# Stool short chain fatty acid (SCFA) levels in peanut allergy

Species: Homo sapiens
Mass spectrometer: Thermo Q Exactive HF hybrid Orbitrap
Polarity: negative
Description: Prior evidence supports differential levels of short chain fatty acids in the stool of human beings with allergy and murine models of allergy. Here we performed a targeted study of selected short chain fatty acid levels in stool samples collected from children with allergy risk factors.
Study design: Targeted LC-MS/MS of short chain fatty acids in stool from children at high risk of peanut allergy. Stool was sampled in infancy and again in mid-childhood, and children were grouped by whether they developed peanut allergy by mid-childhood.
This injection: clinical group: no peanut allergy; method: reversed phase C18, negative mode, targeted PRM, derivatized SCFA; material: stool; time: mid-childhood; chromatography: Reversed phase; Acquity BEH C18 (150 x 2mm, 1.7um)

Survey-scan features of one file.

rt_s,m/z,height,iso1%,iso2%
569,227.1289,1.1e4,-,-
570,346.0427,2.6e4,-,-
570,382.0507,2.3e4,-,-
570,174.9976,1.9e4,-,-
571,277.0152,2.9e4,-,-
571,152.0457,2.6e4,-,-
571,174.9145,2.5e4,-,-
572,278.0939,2.4e4,-,-
572,150.9821,1.3e4,-,-
572,151.0392,1.9e4,-,-
573,420.9073,2.8e4,-,-
573,442.0047,2.8e4,-,-
573,393.1725,2.6e4,-,-
573,331.0200,2.3e4,-,-
574,172.9408,2.6e4,-,-
574,281.1376,2.3e4,-,-
574,173.1178,1.2e4,-,-
574,214.8919,8.8e3,-,-
574,218.9701,8.3e3,-,-
574,337.0174,1.2e4,-,-
574,421.0912,8.5e3,-,-
574,154.9180,7.4e3,-,-
574,232.9869,6.8e3,-,-
574,492.8064,4.9e3,-,-
575,182.9209,1.3e4,-,-
575,294.9851,9.7e3,-,-
575,177.9517,4.8e3,-,-
575,319.0688,8.1e3,-,-
575,365.1409,7.3e3,-,-
575,187.9340,6.3e3,-,-
575,180.8124,6.2e3,-,-
575,222.9836,5.6e3,-,-
575,234.1582,5.4e3,-,-
575,280.9386,5.3e3,-,-
575,235.8621,1.5e4,-,-
575,197.9399,1.0e4,-,-
575,254.9212,7.1e3,-,-
575,169.0500,5.7e3,-,-
575,222.8858,5.6e3,-,-
575,267.8871,5.5e3,-,-
575,183.9127,5.5e3,-,-
575,358.8617,5.3e3,-,-
575,248.8909,4.7e3,-,-
576,235.9923,9.9e3,-,-
576,181.0169,6.7e3,-,-
576,456.8623,6.3e3,-,-
576,352.8726,5.9e3,-,-
576,172.8674,5.8e3,-,-
576,389.8924,5.8e3,-,-
576,423.8437,5.3e3,-,-
576,194.9664,4.8e3,-,-
576,192.9707,4.7e3,-,-
576,227.1288,1.1e4,-,-
576,323.9008,6.9e3,-,-
576,418.8465,5.9e3,-,-
576,283.9474,6.4e3,-,-
576,392.8470,4.8e3,-,-
576,308.1567,1.7e4,-,-
576,242.1763,7.8e3,-,-
576,322.9047,5.6e3,-,-
577,235.9892,1.2e4,-,-
577,181.0150,8.5e3,-,-
577,290.8739,5.4e3,-,-
577,237.9079,4.7e3,-,-
577,249.9051,5.0e3,-,-
577,189.0528,4.9e3,-,-
577,184.9182,8.8e3,-,-
577,210.9369,6.2e3,-,-
577,354.8962,5.3e3,-,-
577,242.8762,5.2e3,-,-
577,183.9271,5.0e3,-,-
578,441.1173,1.2e4,-,-
578,157.0863,6.9e3,-,-
578,166.9073,8.1e3,-,-
578,359.0752,6.3e3,-,-
578,256.9374,5.0e3,-,-
578,171.9802,1.3e4,-,-
578,339.9121,8.8e3,-,-
578,248.9189,7.7e3,-,-
579,182.9211,2.0e4,-,-
579,421.8428,5.5e3,-,-
579,352.8727,6.4e3,-,-
579,295.8822,5.5e3,-,-
579,220.9128,5.2e3,-,-
579,202.9607,4.9e3,-,-
579,239.0150,4.8e3,-,-
579,318.0623,1.0e4,-,-
579,196.9436,5.5e3,-,-
579,276.9220,5.4e3,-,-
579,473.1434,7.6e3,-,-
579,324.9431,5.0e3,-,-
580,162.8928,5.7e3,-,-
580,287.9132,5.5e3,-,-
580,309.8706,5.5e3,-,-
580,316.8878,5.1e3,-,-
580,289.8907,5.0e3,-,-
580,321.9431,8.1e3,-,-
580,259.0685,6.2e3,-,-
580,196.0248,5.2e3,-,-
580,444.8918,5.5e3,-,-
580,168.9196,5.0e3,-,-
581,174.9966,2.0e4,-,-
581,235.9906,1.5e4,-,-
581,181.0158,9.7e3,-,-
581,366.9313,6.2e3,-,-
581,243.0104,5.7e3,-,-
581,309.0998,5.9e3,-,-
582,171.0194,5.7e3,-,-
582,440.1332,2.7e4,24,-
582,215.0097,1.7e4,-,-
582,381.0887,1.1e4,-,-
582,476.1099,9.5e3,-,-
582,174.9141,2.0e4,-,-
582,235.8618,1.5e4,-,-
582,212.0199,5.9e3,-,-
582,315.0742,1.5e4,-,-
583,190.9469,5.0e3,-,-
583,339.9119,9.2e3,-,-
584,182.9211,2.0e4,-,-
584,431.2295,6.8e3,-,-
585,259.0686,5.1e3,-,-
585,237.9077,4.9e3,-,-
585,355.8936,4.7e3,-,-
585,471.2431,7.8e3,-,-
585,174.9968,2.0e4,-,-
585,181.0161,9.8e3,-,-
585,235.9908,1.4e4,-,-
585,255.0374,1.1e4,-,-
585,207.9842,5.8e3,-,-
585,280.9386,5.5e3,-,-
586,339.9116,8.2e3,-,-
586,198.9223,6.8e3,-,-
586,345.0958,6.7e3,-,-
586,327.8603,6.2e3,-,-
586,243.0108,5.4e3,-,-
586,196.9466,9.4e3,-,-
586,193.0445,6.2e3,-,-
586,339.9112,8.0e3,-,-
586,298.8878,5.6e3,-,-
586,211.0974,5.3e3,-,-
586,420.8604,4.9e3,-,-
587,235.8618,1.4e4,-,-
587,283.9473,5.5e3,-,-
587,285.0482,8.3e3,-,-
587,433.8375,5.3e3,-,-
587,278.9715,5.0e3,-,-
587,183.9127,5.0e3,-,-
588,264.9096,5.3e3,-,-
588,174.9975,1.5e4,-,-
588,365.8899,6.6e3,-,-
588,301.9348,6.0e3,-,-
588,182.9211,1.8e4,-,-
588,327.1641,5.4e3,-,-
588,345.8648,5.0e3,-,-
589,247.9627,5.8e3,-,-
589,270.0292,1.2e4,-,-
589,174.9804,6.8e3,-,-
589,180.8127,4.7e3,-,-
589,290.8739,4.7e3,-,-
589,172.9292,4.7e3,-,-
589,190.0618,8.6e3,-,-
589,280.0580,6.2e3,-,-
589,201.8948,4.9e3,-,-
590,297.0481,2.2e4,-,-
590,210.9297,5.6e3,-,-
590,239.0150,4.9e3,-,-
590,234.9765,7.0e3,-,-
590,222.8859,5.5e3,-,-
590,174.9142,2.0e4,-,-
590,234.0522,1.8e4,-,-
590,235.8614,1.4e4,-,-
590,180.9292,9.4e3,-,-
590,207.9571,5.1e3,-,-
590,456.8798,4.8e3,-,-
591,339.9119,8.8e3,-,-
591,284.9324,5.7e3,-,-
591,219.1026,4.8e3,-,-
591,392.8471,4.9e3,-,-
592,174.9960,1.9e4,-,-
592,235.9898,1.4e4,-,-
592,181.0154,9.6e3,-,-
592,499.1595,1.1e4,-,-
592,159.8861,5.4e3,-,-
592,343.0465,1.4e4,-,-
592,338.0765,7.0e3,-,-
592,323.9387,5.6e3,-,-
593,306.0656,2.8e4,19,27
593,368.9775,8.7e3,-,-
593,180.8124,4.9e3,-,-
593,384.0822,6.6e3,-,-
593,232.9982,6.6e3,-,-
593,212.0199,5.8e3,-,-
593,322.9047,5.5e3,-,-
593,468.8977,5.1e3,-,-
593,226.9003,4.8e3,-,-
593,237.9077,5.1e3,-,-
593,155.0454,4.7e3,-,-
593,366.9797,7.2e3,-,-
593,324.9431,5.4e3,-,-
593,443.8318,5.0e3,-,-
